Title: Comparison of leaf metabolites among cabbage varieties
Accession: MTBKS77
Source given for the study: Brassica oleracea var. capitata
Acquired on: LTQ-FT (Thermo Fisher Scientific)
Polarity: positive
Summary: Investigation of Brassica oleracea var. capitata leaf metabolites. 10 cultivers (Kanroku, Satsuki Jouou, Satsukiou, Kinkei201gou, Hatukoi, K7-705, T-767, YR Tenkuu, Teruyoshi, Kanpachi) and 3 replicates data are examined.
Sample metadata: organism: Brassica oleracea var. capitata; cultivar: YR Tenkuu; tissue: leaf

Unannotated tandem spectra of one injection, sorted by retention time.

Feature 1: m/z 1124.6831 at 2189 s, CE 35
#1 1106.677=2338
#2 1105.677=2279
#3 1096.773=264
#4 1095.733=379
#5 1066.646=8408
#6 1065.708=10000
#7 1062.821=174
#8 1061.657=139
#9 1038.624=334
#10 1037.724=361
#11 995.631=596
#12 994.614=866
#13 949.701=151
#14 899.583=102
#15 898.571=167
#16 864.622=183
#17 863.466=225

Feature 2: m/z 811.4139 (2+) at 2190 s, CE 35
#1 1222.590=850
#2 1221.487=725
#3 1165.528=1606
#4 1164.528=2173
#5 1066.493=536
#6 1065.549=916
#7 801.696=593
#8 794.119=630
#9 793.212=1028
#10 788.547=2112
#11 787.814=1124
#12 737.012=10000
#13 736.330=7466
#14 727.996=657
#15 722.689=1746
#16 680.525=5107
#17 679.824=3191
#18 666.107=2260

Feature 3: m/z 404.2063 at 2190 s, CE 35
#1 395.895=169
#2 387.259=10000
#3 373.049=198
#4 369.099=223
#5 335.876=138

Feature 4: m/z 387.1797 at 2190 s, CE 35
#1 369.409=1608
#2 351.176=192
#3 294.900=366
#4 281.161=10000
#5 265.067=4170
#6 263.081=6089
#7 245.071=1947
#8 233.007=1473
#9 223.276=545
#10 214.814=399
#11 203.181=1273
#12 185.163=468
#13 172.896=212
#14 155.110=158
#15 145.064=1143
#16 137.118=1340
#17 127.115=5664
#18 119.062=4353

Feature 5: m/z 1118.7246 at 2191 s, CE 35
#1 1100.829=7754
#2 1090.100=8369
#3 1060.635=10000
#4 1045.687=2593
#5 1008.348=6084
#6 923.224=3247
#7 794.874=4702
#8 771.380=6362
#9 768.315=2308
#10 721.435=4109
#11 682.287=1824
#12 654.572=6689
#13 614.747=3040
#14 486.076=6802
#15 353.079=6362

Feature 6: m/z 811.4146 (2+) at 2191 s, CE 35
#1 1222.653=437
#2 1221.627=683
#3 1165.583=1096
#4 1164.537=1644
#5 1066.577=439
#6 1065.451=601
#7 801.735=525
#8 793.232=616
#9 789.011=340
#10 788.159=1716
#11 737.489=1769
#12 736.583=10000
#13 727.656=446
#14 723.124=873
#15 722.411=612
#16 680.968=1006
#17 680.048=4348
#18 666.077=1268

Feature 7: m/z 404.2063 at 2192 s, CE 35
#1 391.355=2998
#2 387.186=2286
#3 386.222=10000
#4 372.370=1026
#5 307.038=1306

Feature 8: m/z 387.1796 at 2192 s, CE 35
#1 369.194=1494
#2 355.292=317
#3 283.233=170
#4 281.188=10000
#5 265.174=4255
#6 263.031=5376
#7 245.026=1168
#8 233.050=2379
#9 223.089=435
#10 214.823=274
#11 203.108=606
#12 191.226=287
#13 185.122=331
#14 157.040=381
#15 145.010=1371
#16 137.003=745
#17 127.043=3694
#18 119.023=3743

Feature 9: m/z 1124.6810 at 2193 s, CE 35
#1 1106.660=2622
#2 1105.646=1798
#3 1096.699=346
#4 1095.609=289
#5 1067.708=199
#6 1066.633=10000
#7 1065.679=8745
#8 1062.728=156
#9 1038.650=316
#10 1037.710=291
#11 995.597=756
#12 994.587=662
#13 949.715=111
#14 948.684=115
#15 899.504=250
#16 898.476=131
#17 864.581=137
#18 863.514=290

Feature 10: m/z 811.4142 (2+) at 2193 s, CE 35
#1 1222.593=500
#2 1221.614=731
#3 1165.582=1223
#4 1164.531=1416
#5 1066.614=452
#6 1065.477=668
#7 801.796=489
#8 793.772=829
#9 788.914=663
#10 788.128=1796
#11 737.461=1764
#12 736.633=10000
#13 727.950=560
#14 722.618=1321
#15 681.013=836
#16 680.092=4617
#17 666.553=798
#18 665.896=671

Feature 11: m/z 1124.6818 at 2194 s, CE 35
#1 1106.688=2395
#2 1105.683=2274
#3 1096.709=288
#4 1095.626=325
#5 1066.640=8882
#6 1065.714=10000
#7 1062.854=152
#8 1061.660=179
#9 1038.765=370
#10 1037.675=414
#11 995.585=688
#12 994.596=744
#13 899.461=153
#14 898.520=180
#15 864.594=198
#16 863.501=208

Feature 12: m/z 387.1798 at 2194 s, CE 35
#1 369.267=1173
#2 341.359=161
#3 283.190=144
#4 281.037=10000
#5 268.222=295
#6 265.170=3027
#7 263.124=6035
#8 261.196=195
#9 245.023=1209
#10 233.050=1550
#11 207.207=144
#12 173.097=340
#13 156.995=257
#14 145.035=1016
#15 136.979=995
#16 127.114=4636
#17 121.092=110
#18 119.137=3435

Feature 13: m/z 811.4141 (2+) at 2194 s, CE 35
#1 1222.479=868
#2 1221.537=710
#3 1165.544=1631
#4 1164.521=2159
#5 1066.498=573
#6 1065.531=1024
#7 994.507=602
#8 801.888=684
#9 793.175=1004
#10 788.974=642
#11 788.200=2008
#12 737.007=10000
#13 736.305=7441
#14 722.660=1992
#15 681.083=1570
#16 680.091=6650
#17 666.968=662
#18 666.036=1528

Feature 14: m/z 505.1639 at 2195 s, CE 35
#1 489.137=139
#2 487.435=2815
#3 486.656=956
#4 472.395=450
#5 464.274=186
#6 455.122=480
#7 448.130=190
#8 433.272=255
#9 411.021=442
#10 391.331=144
#11 390.116=224
#12 384.212=131
#13 253.117=10000
#14 249.041=803
#15 237.975=480
#16 221.228=164
#17 195.238=417
#18 185.228=178

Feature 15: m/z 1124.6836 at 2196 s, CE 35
#1 1106.633=2603
#2 1105.625=1224
#3 1096.689=225
#4 1095.661=167
#5 1067.606=122
#6 1066.634=10000
#7 1065.619=5635
#8 1062.732=161
#9 1038.643=415
#10 1037.709=192
#11 995.586=606
#12 994.580=420
#13 899.537=104
#14 898.464=124
#15 864.538=167
#16 863.582=149

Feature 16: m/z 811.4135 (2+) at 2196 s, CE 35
#1 1221.582=721
#2 1165.560=1112
#3 1164.517=1410
#4 1066.464=442
#5 1065.450=657
#6 994.324=477
#7 801.832=463
#8 794.043=618
#9 793.250=695
#10 788.119=1595
#11 737.502=1444
#12 736.641=10000
#13 723.081=759
#14 722.345=655
#15 680.991=926
#16 680.062=4509
#17 666.508=932
#18 665.834=667

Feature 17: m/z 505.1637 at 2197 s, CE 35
#1 489.045=535
#2 487.298=1744
#3 472.929=1604
#4 461.324=960
#5 459.054=588
#6 388.464=1257
#7 383.182=322
#8 381.227=330
#9 373.043=428
#10 325.040=203
#11 299.039=500
#12 259.290=648
#13 253.216=10000
#14 239.971=428
#15 222.259=831
#16 198.971=1051
#17 179.027=678
#18 159.028=822

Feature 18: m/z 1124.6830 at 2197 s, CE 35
#1 1106.646=1941
#2 1105.715=2220
#3 1096.795=285
#4 1095.612=237
#5 1066.650=7896
#6 1065.687=10000
#7 1062.723=152
#8 1061.600=127
#9 1038.715=384
#10 1037.628=402
#11 995.641=520
#12 994.570=775
#13 899.545=101
#14 898.458=163
#15 864.710=107
#16 863.765=320

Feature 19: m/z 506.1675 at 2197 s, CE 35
#1 488.330=1859
#2 475.298=630
#3 468.730=672
#4 465.387=316
#5 449.044=439
#6 446.409=501
#7 444.485=484
#8 437.494=767
#9 432.960=302
#10 403.433=480
#11 396.141=958
#12 369.942=782
#13 309.144=261
#14 280.191=795
#15 270.000=1271
#16 269.206=481
#17 254.246=7207
#18 253.192=10000

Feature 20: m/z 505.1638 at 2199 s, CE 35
#1 487.140=7729
#2 484.343=3147
#3 481.502=10000
#4 469.290=4797
#5 460.820=2600
#6 447.430=2620
#7 439.426=2489
#8 422.401=1170
#9 381.339=4133
#10 351.219=2269
#11 338.849=4504
#12 309.192=1349
#13 292.963=1588
#14 265.018=1827
#15 254.219=4321
#16 253.002=1890
#17 212.920=1229
#18 193.071=1558

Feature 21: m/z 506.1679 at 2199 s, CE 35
#1 499.880=199
#2 496.769=402
#3 489.954=121
#4 489.324=239
#5 488.248=389
#6 487.204=325
#7 469.424=244
#8 407.259=325
#9 393.125=192
#10 350.882=172
#11 348.370=183
#12 339.899=178
#13 328.310=201
#14 324.814=151
#15 321.116=163
#16 315.885=123
#17 254.153=7573
#18 253.152=10000

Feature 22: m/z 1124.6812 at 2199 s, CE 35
#1 1106.611=2842
#2 1105.638=2251
#3 1096.618=314
#4 1095.636=327
#5 1067.677=121
#6 1066.618=10000
#7 1065.692=9976
#8 1062.808=164
#9 1038.580=479
#10 1037.653=310
#11 1021.652=101
#12 995.599=696
#13 994.609=601
#14 948.643=113
#15 899.650=101
#16 898.508=211
#17 864.504=213
#18 863.524=288

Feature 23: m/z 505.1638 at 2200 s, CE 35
#1 487.223=10000
#2 479.162=2408
#3 478.073=4387
#4 468.805=1572
#5 461.371=1578
#6 419.454=3484
#7 407.209=2502
#8 365.308=2299
#9 358.199=3623
#10 339.160=1724
#11 337.254=1743
#12 301.322=2292
#13 299.720=8984
#14 276.961=3203
#15 225.038=3147
#16 223.143=2749
#17 203.231=4097
#18 187.226=3813

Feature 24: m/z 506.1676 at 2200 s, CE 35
#1 497.078=358
#2 488.268=309
#3 474.216=207
#4 469.896=114
#5 447.102=162
#6 420.377=119
#7 277.130=173
#8 254.094=10000
#9 253.128=9678

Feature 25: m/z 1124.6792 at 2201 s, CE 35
#1 1106.675=2186
#2 1105.680=2361
#3 1096.758=296
#4 1095.654=342
#5 1067.548=133
#6 1066.643=8315
#7 1065.662=10000
#8 1062.780=138
#9 1061.771=136
#10 1038.651=297
#11 1037.703=381
#12 995.685=615
#13 994.567=782
#14 949.641=107
#15 948.551=149
#16 898.585=195
#17 864.560=158
#18 863.552=203

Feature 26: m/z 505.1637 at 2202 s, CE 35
#1 490.275=2357
#2 488.204=1289
#3 487.189=10000
#4 476.016=1692
#5 458.962=1104
#6 445.015=2499
#7 421.401=2075
#8 415.422=1047
#9 394.452=742
#10 378.164=1116
#11 343.418=1138
#12 340.160=1731
#13 325.373=1128
#14 293.191=1887
#15 253.221=5806
#16 241.012=2015
#17 192.862=1803
#18 179.011=934

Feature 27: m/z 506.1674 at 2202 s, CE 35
#1 488.337=491
#2 459.232=193
#3 452.836=172
#4 437.373=125
#5 406.687=114
#6 404.884=132
#7 356.440=132
#8 332.931=113
#9 276.328=220
#10 259.067=151
#11 254.136=8979
#12 253.173=10000
#13 205.176=127

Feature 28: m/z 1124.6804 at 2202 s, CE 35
#1 1106.657=2183
#2 1105.666=2106
#3 1096.714=333
#4 1095.590=314
#5 1067.590=135
#6 1066.629=10000
#7 1065.645=8848
#8 1062.729=157
#9 1038.693=396
#10 1037.711=345
#11 995.624=726
#12 994.590=649
#13 949.717=120
#14 899.600=145
#15 898.479=172
#16 881.569=127
#17 864.626=192
#18 863.563=260

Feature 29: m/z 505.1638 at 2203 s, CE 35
#1 487.227=3186
#2 478.280=4165
#3 477.582=2002
#4 473.350=2489
#5 445.405=3442
#6 431.526=3147
#7 406.975=2299
#8 401.414=2725
#9 394.957=3000
#10 379.233=2561
#11 291.333=2581
#12 277.302=3188
#13 253.096=10000
#14 222.965=2123
#15 210.172=3147
#16 201.203=2301
#17 184.180=3645
#18 173.157=1761

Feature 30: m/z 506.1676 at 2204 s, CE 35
#1 491.808=242
#2 488.330=430
#3 487.207=855
#4 470.295=155
#5 459.324=148
#6 420.161=213
#7 389.750=414
#8 377.026=236
#9 374.979=127
#10 359.444=209
#11 341.336=174
#12 319.341=326
#13 277.200=435
#14 276.244=164
#15 254.147=8965
#16 253.148=10000
#17 193.112=225
#18 191.198=257

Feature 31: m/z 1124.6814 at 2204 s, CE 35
#1 1106.684=2524
#2 1105.678=2334
#3 1096.618=364
#4 1095.676=403
#5 1067.632=117
#6 1066.648=9727
#7 1065.669=10000
#8 1062.745=175
#9 1061.646=151
#10 1038.712=464
#11 1037.648=367
#12 995.665=650
#13 994.555=854
#14 911.595=106
#15 899.595=101
#16 898.446=138
#17 864.634=184
#18 863.411=261

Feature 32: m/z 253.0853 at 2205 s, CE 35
#1 238.992=536
#2 238.081=1718
#3 226.235=251
#4 225.198=412
#5 197.089=132
#6 196.184=147
#7 185.114=107
#8 183.196=145
#9 182.124=258
#10 179.187=165
#11 152.141=935
#12 151.157=10000
#13 132.953=174
#14 128.983=1650
#15 103.131=299

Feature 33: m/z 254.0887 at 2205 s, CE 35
#1 252.280=960
#2 240.188=809
#3 239.082=3425
#4 226.121=1904
#5 225.255=720
#6 198.208=1669
#7 187.197=434
#8 184.176=260
#9 182.948=478
#10 180.194=801
#11 172.126=210
#12 167.078=209
#13 153.074=1229
#14 152.131=9307
#15 151.172=10000
#16 130.175=1630
#17 129.141=1190
#18 104.042=741

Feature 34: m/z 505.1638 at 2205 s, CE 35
#1 488.523=3279
#2 487.386=4390
#3 485.065=423
#4 443.255=606
#5 426.760=1814
#6 413.142=763
#7 393.052=4585
#8 378.260=1285
#9 351.165=1040
#10 300.317=461
#11 283.016=2305
#12 253.215=4778
#13 215.248=1547
#14 209.178=2063
#15 205.938=1892
#16 193.173=10000
#17 169.221=4939
#18 149.103=1285

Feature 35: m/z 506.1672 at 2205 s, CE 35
#1 487.823=1960
#2 475.499=645
#3 450.842=493
#4 432.125=687
#5 431.315=596
#6 423.687=2415
#7 406.093=606
#8 404.352=492
#9 364.272=436
#10 351.200=482
#11 349.260=551
#12 291.834=384
#13 277.162=1572
#14 254.088=10000
#15 253.179=5547
#16 249.284=436
#17 225.123=321
#18 177.227=332

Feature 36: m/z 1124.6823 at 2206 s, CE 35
#1 1106.630=2366
#2 1105.678=1827
#3 1096.677=331
#4 1095.802=249
#5 1067.583=188
#6 1066.594=10000
#7 1065.629=8130
#8 1062.677=147
#9 1038.550=394
#10 1037.585=388
#11 995.621=685
#12 994.615=513
#13 949.778=137
#14 948.615=118
#15 899.516=137
#16 898.619=135
#17 864.604=203
#18 863.471=175

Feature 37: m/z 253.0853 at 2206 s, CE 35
#1 239.271=278
#2 238.198=1887
#3 225.069=1053
#4 197.072=352
#5 185.234=527
#6 179.095=387
#7 169.209=227
#8 167.112=319
#9 165.984=138
#10 152.168=909
#11 151.126=10000
#12 129.066=883

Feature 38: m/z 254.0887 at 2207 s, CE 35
#1 240.140=239
#2 239.144=1495
#3 238.178=578
#4 213.851=106
#5 212.034=154
#6 208.119=130
#7 180.102=285
#8 179.019=245
#9 169.949=424
#10 166.187=337
#11 165.191=139
#12 158.091=286
#13 152.114=8789
#14 151.065=10000
#15 130.075=1208
#16 128.853=569
#17 104.071=137
#18 103.081=631

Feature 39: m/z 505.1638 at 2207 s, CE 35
#1 488.133=602
#2 487.389=1782
#3 485.509=1711
#4 473.284=977
#5 463.235=362
#6 406.284=666
#7 393.162=1079
#8 375.044=867
#9 367.271=621
#10 350.742=429
#11 343.188=745
#12 340.322=789
#13 337.400=1055
#14 283.302=495
#15 271.109=435
#16 253.128=10000
#17 249.297=372
#18 191.086=341

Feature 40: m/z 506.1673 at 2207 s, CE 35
#1 488.228=1359
#2 487.366=1617
#3 466.985=906
#4 460.222=1002
#5 456.935=1677
#6 448.280=739
#7 446.746=1210
#8 432.784=916
#9 419.895=615
#10 397.378=1146
#11 345.063=690
#12 338.711=624
#13 308.166=792
#14 254.713=689
#15 254.063=4719
#16 253.116=10000
#17 222.986=619
#18 143.127=754

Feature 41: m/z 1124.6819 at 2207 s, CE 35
#1 1106.657=2812
#2 1105.715=1536
#3 1096.767=391
#4 1095.632=206
#5 1067.565=129
#6 1066.623=10000
#7 1065.626=6577
#8 1062.775=159
#9 1038.614=384
#10 1037.659=298
#11 995.707=690
#12 994.628=439
#13 949.576=105
#14 899.547=153
#15 898.539=139
#16 864.476=192
#17 863.417=181

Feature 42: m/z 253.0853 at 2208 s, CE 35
#1 239.165=461
#2 237.906=1120
#3 225.220=858
#4 197.173=202
#5 190.009=412
#6 185.176=311
#7 169.187=754
#8 152.015=307
#9 151.120=10000
#10 146.837=109
#11 130.018=114
#12 129.116=931

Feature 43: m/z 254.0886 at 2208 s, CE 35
#1 240.262=843
#2 239.173=2384
#3 227.232=218
#4 226.220=1986
#5 208.267=573
#6 198.250=635
#7 197.253=190
#8 186.120=837
#9 183.154=314
#10 180.060=1255
#11 170.076=340
#12 167.108=901
#13 153.091=290
#14 152.152=10000
#15 151.119=7339
#16 142.005=419
#17 130.101=1007
#18 122.960=399

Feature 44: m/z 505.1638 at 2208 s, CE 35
#1 497.004=905
#2 489.199=1841
#3 486.798=4329
#4 472.965=1676
#5 460.354=762
#6 459.107=2178
#7 457.373=760
#8 447.496=539
#9 419.756=1244
#10 403.784=1268
#11 364.991=580
#12 364.137=2056
#13 333.226=1028
#14 312.135=522
#15 306.992=2642
#16 277.712=885
#17 276.316=540
#18 253.140=10000

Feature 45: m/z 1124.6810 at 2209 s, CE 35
#1 1106.662=2676
#2 1105.707=1729
#3 1096.729=416
#4 1095.661=244
#5 1067.546=136
#6 1066.660=10000
#7 1065.690=7124
#8 1062.765=177
#9 1038.699=407
#10 1037.764=250
#11 995.623=665
#12 994.573=528
#13 949.733=116
#14 911.771=111
#15 899.622=134
#16 898.565=133
#17 864.537=262
#18 863.484=189

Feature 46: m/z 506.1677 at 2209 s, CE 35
#1 488.519=2433
#2 483.204=1294
#3 463.373=1929
#4 456.043=889
#5 449.994=2588
#6 447.310=1025
#7 438.221=1469
#8 395.931=858
#9 382.060=1294
#10 360.426=1628
#11 347.214=2590
#12 309.707=2008
#13 299.191=1316
#14 276.771=993
#15 254.071=6621
#16 253.162=10000
#17 217.275=1031
#18 195.023=2065

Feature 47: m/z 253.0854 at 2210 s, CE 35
#1 239.098=399
#2 238.174=1087
#3 210.071=191
#4 198.050=224
#5 185.134=129
#6 182.016=786
#7 167.213=129
#8 155.998=118
#9 152.023=634
#10 151.166=10000
#11 149.153=231
#12 137.141=536
#13 129.082=812

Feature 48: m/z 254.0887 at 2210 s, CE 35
#1 240.195=870
#2 239.192=2583
#3 227.218=560
#4 226.094=1168
#5 219.102=753
#6 211.080=168
#7 197.128=114
#8 186.181=665
#9 165.067=177
#10 158.179=430
#11 153.083=863
#12 152.148=8501
#13 151.055=10000
#14 130.136=1197
#15 97.082=165

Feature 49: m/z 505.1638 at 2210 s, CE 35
#1 489.596=1113
#2 488.434=1398
#3 487.291=4373
#4 486.544=1004
#5 485.436=1785
#6 426.317=3374
#7 376.334=1637
#8 375.248=1016
#9 363.203=688
#10 349.137=639
#11 321.238=768
#12 294.901=856
#13 289.299=1135
#14 277.163=697
#15 255.169=919
#16 253.184=10000
#17 210.051=1135
#18 202.174=1443

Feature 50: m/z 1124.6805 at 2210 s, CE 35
#1 1106.654=2493
#2 1105.708=1453
#3 1096.688=320
#4 1095.635=210
#5 1067.530=176
#6 1066.657=10000
#7 1065.676=6108
#8 1062.717=160
#9 1038.677=341
#10 1037.668=191
#11 995.544=689
#12 994.587=487
#13 949.634=117
#14 899.610=203
#15 898.481=125
#16 864.677=136
#17 863.514=216

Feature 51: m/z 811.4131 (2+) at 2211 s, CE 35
#1 1222.619=449
#2 1221.594=511
#3 1165.603=1429
#4 1164.596=1475
#5 1066.452=557
#6 1065.535=574
#7 994.507=414
#8 801.910=463
#9 793.268=771
#10 788.935=618
#11 788.254=1622
#12 737.390=2717
#13 736.639=10000
#14 722.991=1008
#15 722.336=380
#16 680.529=2883
#17 679.917=2830
#18 666.140=1121

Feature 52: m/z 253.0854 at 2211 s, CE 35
#1 239.135=708
#2 238.092=712
#3 234.936=137
#4 225.051=1002
#5 211.195=223
#6 207.259=502
#7 195.210=383
#8 170.944=128
#9 167.070=200
#10 155.138=142
#11 152.041=599
#12 151.074=10000
#13 129.122=1321

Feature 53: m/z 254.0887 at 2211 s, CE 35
#1 240.215=892
#2 239.060=2751
#3 227.242=515
#4 226.107=612
#5 224.169=816
#6 219.247=323
#7 212.066=379
#8 183.847=841
#9 180.020=352
#10 170.211=223
#11 168.148=449
#12 166.886=445
#13 153.141=375
#14 152.078=10000
#15 151.125=9004
#16 140.183=328
#17 130.131=1058
#18 123.155=250

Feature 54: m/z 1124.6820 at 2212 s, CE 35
#1 1106.686=2485
#2 1105.672=2097
#3 1096.635=338
#4 1095.689=365
#5 1067.486=159
#6 1066.656=10000
#7 1065.709=8159
#8 1062.863=169
#9 1038.703=342
#10 1037.726=345
#11 995.590=668
#12 994.545=737
#13 949.811=111
#14 899.716=147
#15 898.658=187
#16 881.563=113
#17 864.591=203
#18 863.497=238

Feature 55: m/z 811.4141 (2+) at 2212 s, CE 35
#1 1222.601=723
#2 1221.630=772
#3 1165.568=1802
#4 1164.468=1753
#5 1066.554=663
#6 1065.561=854
#7 801.792=858
#8 793.806=1027
#9 788.975=519
#10 788.124=2294
#11 737.919=498
#12 737.034=10000
#13 736.323=5244
#14 727.944=539
#15 722.846=1472
#16 680.971=1847
#17 680.054=5610
#18 666.190=1816

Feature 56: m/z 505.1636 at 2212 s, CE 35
#1 489.920=1666
#2 487.348=10000
#3 486.359=3110
#4 473.919=1179
#5 472.460=1108
#6 470.461=1418
#7 459.048=1460
#8 415.780=2086
#9 411.157=1680
#10 393.674=2920
#11 385.391=1775
#12 375.984=7100
#13 358.838=1111
#14 344.149=2085
#15 285.274=1157
#16 253.114=3108
#17 248.140=1331
#18 241.006=1354

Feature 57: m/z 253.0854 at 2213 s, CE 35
#1 239.166=1069
#2 238.123=1991
#3 237.041=228
#4 197.097=384
#5 185.212=304
#6 179.173=171
#7 169.084=199
#8 152.165=540
#9 151.029=10000
#10 129.070=603

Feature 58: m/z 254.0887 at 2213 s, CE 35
#1 240.131=203
#2 239.181=2947
#3 237.231=1221
#4 226.795=115
#5 226.138=1547
#6 223.102=220
#7 198.217=706
#8 195.102=263
#9 186.970=317
#10 183.131=384
#11 180.149=163
#12 156.169=616
#13 153.147=365
#14 152.158=10000
#15 151.120=7876
#16 130.084=774
#17 77.948=214

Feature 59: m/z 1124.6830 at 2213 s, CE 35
#1 1106.599=2654
#2 1105.648=1649
#3 1096.774=316
#4 1095.794=202
#5 1066.627=10000
#6 1065.645=6841
#7 1062.861=117
#8 1038.683=366
#9 1037.615=272
#10 995.595=703
#11 994.532=555
#12 949.536=105
#13 899.494=154
#14 898.552=199
#15 864.543=245
#16 863.513=166

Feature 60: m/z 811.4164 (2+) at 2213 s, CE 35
#1 1221.515=715
#2 1165.540=1180
#3 1164.514=1471
#4 1066.561=470
#5 1065.467=706
#6 994.445=435
#7 801.734=618
#8 793.985=674
#9 793.152=747
#10 788.573=1236
#11 787.891=869
#12 737.447=1754
#13 736.576=10000
#14 723.077=659
#15 722.373=823
#16 680.541=3054
#17 679.766=2554
#18 666.102=1278
